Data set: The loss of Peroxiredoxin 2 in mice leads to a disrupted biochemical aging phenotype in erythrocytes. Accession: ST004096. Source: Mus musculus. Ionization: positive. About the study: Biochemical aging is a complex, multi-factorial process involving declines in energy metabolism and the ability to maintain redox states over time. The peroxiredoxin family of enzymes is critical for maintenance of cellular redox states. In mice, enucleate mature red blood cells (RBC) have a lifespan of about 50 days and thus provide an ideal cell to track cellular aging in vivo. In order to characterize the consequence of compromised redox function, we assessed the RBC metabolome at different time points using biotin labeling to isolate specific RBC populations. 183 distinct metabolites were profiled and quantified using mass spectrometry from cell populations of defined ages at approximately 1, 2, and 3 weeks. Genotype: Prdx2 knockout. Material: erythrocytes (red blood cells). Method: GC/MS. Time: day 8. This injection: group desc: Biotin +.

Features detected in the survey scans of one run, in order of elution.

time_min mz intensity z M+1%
4.76 133.0 9.3e4 - -
4.76 66.0 1.8e5 - -
4.76 133.2 1.3e5 - -
4.76 94.0 7.4e4 - -
4.76 206.2 7.1e4 - -
4.78 163.1 9.6e4 1 21
4.78 169.6 2.0e5 - -
4.78 96.2 1.5e5 - -
4.78 119.9 1.2e5 - -
4.78 68.1 2.3e5 - -
4.78 171.2 1.1e5 1 17
4.78 95.7 6.9e4 - -
4.78 67.1 6.2e4 - -
4.80 208.1 1.3e5 - -
4.80 341.3 7.4e4 - -
4.81 193.2 8.2e4 - -
4.83 267.0 9.5e4 - -
4.83 146.3 9.3e4 - -
4.83 193.0 7.4e4 - -
4.85 86.2 2.1e5 - -
4.86 80.5 1.5e5 - -
4.86 283.3 8.0e4 - -
4.86 54.1 2.4e5 - -
4.86 61.0 2.0e5 - -
4.86 57.1 1.9e5 - -
4.86 89.1 1.6e5 - -
4.86 97.3 8.1e4 - -
4.86 79.1 7.5e4 - -
4.86 107.2 6.0e4 - -
4.87 66.6 1.4e5 - -
4.87 91.1 1.4e5 - -
4.87 58.1 9.3e4 - -
4.87 53.1 8.9e4 - -
4.87 66.0 7.1e4 - -
4.89 84.1 8.3e4 - -
4.89 203.3 1.8e5 - -
4.89 142.1 1.7e5 - -
4.89 101.1 1.6e5 - -
4.89 71.1 1.2e5 - -
4.89 103.1 1.1e5 - -
